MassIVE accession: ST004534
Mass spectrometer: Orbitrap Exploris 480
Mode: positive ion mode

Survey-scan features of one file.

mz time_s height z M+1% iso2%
1020.889 149 8.7e4 - - -
1020.812 149 8.6e4 - - -
1006.827 149 8.2e4 - - -
1043.017 149 7.5e4 - - -
1009.646 149 6.4e4 - - -
1005.403 149 6.2e4 - - -
1017.614 149 5.9e4 - - -
1041.844 149 5.7e4 - - -
1025.980 149 4.1e4 - - -
1013.437 149 3.9e4 - - -
1012.926 149 1.5e5 - - -
1009.845 149 1.2e5 1 72 -
1025.547 149 1.1e5 - - -
1007.588 149 8.7e4 - - -
1047.941 149 7.8e4 - - -
1047.761 149 6.8e4 - - -
1008.833 149 6.6e4 - - -
1018.608 149 6.3e4 - - -
1040.704 149 5.2e4 - - -
1029.584 149 5.0e4 - - -
1012.383 149 5.0e4 1 41 -
1014.615 149 4.9e4 - - -
1000.688 149 4.7e4 - - -
1020.105 149 4.1e4 - - -
1032.380 149 3.9e4 - - -
1036.005 149 3.6e4 - - -
1016.436 149 2.5e4 - - -
1011.013 149 2.2e4 - - -
1013.862 150 1.8e5 - - -
1002.797 150 1.7e5 1 34 -
1021.905 150 1.4e5 - - -
1004.863 150 1.2e5 - - -
1003.334 150 1.1e5 - - -
1019.897 150 8.3e4 - - -
1003.945 150 7.6e4 - - -
1023.864 150 6.5e4 - - -
1025.724 150 6.4e4 1 77 -
1027.774 150 6.3e4 - - -
1031.627 150 5.8e4 1 74 65
1032.743 150 5.5e4 - - -
1012.543 150 5.4e4 - - -
1008.143 150 4.3e4 - - -
1028.954 150 4.1e4 - - -
1008.662 150 4.0e4 - - -
1033.577 150 3.5e4 - - -
1011.437 150 3.2e4 - - -
1022.263 150 3.2e4 - - -
1044.863 151 1.1e5 1 65 -
1030.492 151 1.1e5 - - -
1044.930 151 1.0e5 1 42 -
1039.528 151 9.5e4 1 75 -
1046.653 151 9.4e4 - - -
1043.941 151 8.7e4 - - -
1040.420 151 8.4e4 - - -
1025.877 151 6.5e4 - - -
1038.851 151 6.4e4 - - -
1037.679 151 6.0e4 - - -
1012.849 151 5.1e4 - - -
1005.680 151 5.0e4 - - -
1033.817 151 4.5e4 - - -
1043.423 151 4.5e4 - - -
1043.271 151 4.4e4 - - -
1005.545 151 4.1e4 - - -
1045.520 151 3.4e4 - - -
1016.401 151 3.3e4 - - -
1020.041 151 3.0e4 - - -
1000.284 151 2.0e4 - - -
1091.925 153 1.3e5 - - -
1054.894 153 1.1e5 - - -
1095.776 153 1.1e5 - - -
1054.298 153 1.1e5 - - -
1062.551 153 9.0e4 - - -
1061.771 153 7.6e4 1 71 -
1069.006 153 6.4e4 - - -
1085.989 153 6.0e4 - - -
1096.947 153 6.0e4 - - -
1070.938 153 5.4e4 - - -
1072.947 153 5.1e4 - - -
1055.230 153 5.1e4 - - -
1098.865 153 5.0e4 - - -
1066.714 153 4.8e4 - - -
1066.841 153 4.6e4 - - -
1069.690 153 3.8e4 - - -
1073.791 154 1.4e5 1 58 -
1081.803 154 1.4e5 - - -
1078.516 154 1.1e5 - - -
1051.957 154 1.1e5 - - -
1086.978 154 9.8e4 - - -
1069.756 154 9.6e4 - - -
1086.831 154 9.1e4 - - -
1073.101 154 6.1e4 1 45 -
1056.813 154 5.0e4 - - -
1080.521 154 4.7e4 - - -
1097.024 154 4.2e4 - - -
1073.539 154 3.7e4 - - -
1067.573 154 1.8e5 - - -
1095.576 154 1.8e5 - - -
1051.887 154 1.6e5 1 76 74
1053.593 154 1.2e5 1 74 -
1058.828 154 1.1e5 - - -
1077.975 154 1.1e5 - - -
1056.296 154 9.9e4 1 65 -
1078.727 154 9.2e4 - - -
1059.918 154 9.0e4 - - -
1078.809 154 7.9e4 - - -
1089.989 154 6.6e4 - - -
1082.892 154 6.5e4 - - -
1064.698 154 6.3e4 - - -
1091.177 154 5.5e4 - - -
1072.478 154 5.3e4 1 60 -
1050.128 154 4.8e4 2 84 -
1054.143 154 4.1e4 - - -
1089.077 154 4.0e4 - - -
1052.357 154 3.9e4 - - -
1051.476 154 3.4e4 - - -
1090.172 154 3.1e4 - - -
1059.159 154 2.8e4 - - -
1099.376 154 2.8e4 - - -
1059.292 154 2.6e4 - - -
1084.453 154 2.5e4 - - -
1089.190 154 2.4e4 - - -
1096.788 155 1.7e5 - - -
1078.894 155 1.4e5 - - -
1072.596 155 1.0e5 - - -
1085.614 155 1.0e5 - - -
1076.800 155 8.6e4 - - -
1091.842 155 7.5e4 - - -
1050.491 155 6.1e4 - - -
1080.729 155 5.1e4 - - -
1063.947 155 4.9e4 - - -
1087.802 155 4.7e4 2 83 -
1067.854 155 4.3e4 - - -
1071.183 155 3.8e4 - - -
1091.580 155 2.5e4 - - -
1099.723 155 2.4e4 - - -
1070.246 155 2.3e4 - - -
1057.230 155 2.1e4 1 76 -
1086.159 155 1.9e4 - - -
1062.465 155 1.9e4 - - -
1078.975 156 1.9e5 - - -
1097.949 156 1.6e5 1 58 -
1092.841 156 1.5e5 - - -
1071.873 156 1.2e5 - - -
1073.871 156 1.2e5 - - -
1082.808 156 9.0e4 - - -
1092.673 156 7.4e4 - - -
1057.908 156 7.2e4 - - -
1061.628 156 7.1e4 - - -
1078.661 156 5.3e4 1 93 -
1087.973 156 5.1e4 - - -
1070.696 156 5.0e4 - - -
1068.764 156 4.2e4 - - -
1086.461 156 3.6e4 - - -
1066.102 156 3.5e4 - - -
1052.165 156 3.4e4 - - -
1069.848 156 3.2e4 - - -
1070.118 156 3.0e4 - - -
1087.449 156 2.6e4 - - -
1059.395 156 2.5e4 1 104 -
1058.709 157 1.6e5 - - -
1053.772 157 1.3e5 - - -
1068.576 157 1.2e5 - - -
1056.990 157 1.1e5 1 57 -
1069.346 157 5.3e4 - - -
1080.060 157 4.7e4 - - -
1056.108 157 3.0e4 - - -
1092.487 157 2.5e4 2 174 -
1077.120 157 2.0e4 - - -
1069.437 157 1.8e4 - - -
1098.789 157 1.1e5 - - -
1050.556 157 1.1e5 - - -
1076.573 157 9.7e4 - - -
1082.739 157 7.7e4 - - -
1070.345 157 7.0e4 1 48 -
1055.593 157 5.7e4 - - -
1094.859 157 5.6e4 1 100 -
1051.617 157 4.7e4 - - -
1094.758 157 4.6e4 - - -
1076.152 157 3.9e4 - - -
1064.205 157 3.3e4 - - -
1068.495 157 3.1e4 - - -
1072.006 157 2.9e4 - - -
1087.205 157 2.6e4 1 93 -
1073.694 158 2.0e5 1 80 -
1064.915 158 1.9e5 - - -
1071.526 158 1.8e5 - - -
1051.809 158 1.0e5 - - -
1051.681 158 8.1e4 1 47 -
1072.778 158 7.6e4 - - -
1067.730 158 6.5e4 - - -
1073.177 158 5.8e4 1 63 -
1079.096 158 5.1e4 - - -
1088.513 158 4.2e4 - - -
1075.301 158 4.1e4 - - -
1055.514 158 4.1e4 - - -
1082.520 158 3.6e4 - - -
1069.198 158 3.5e4 - - -
1059.083 158 3.5e4 - - -
1099.954 158 3.5e4 - - -
1088.749 158 3.0e4 - - -
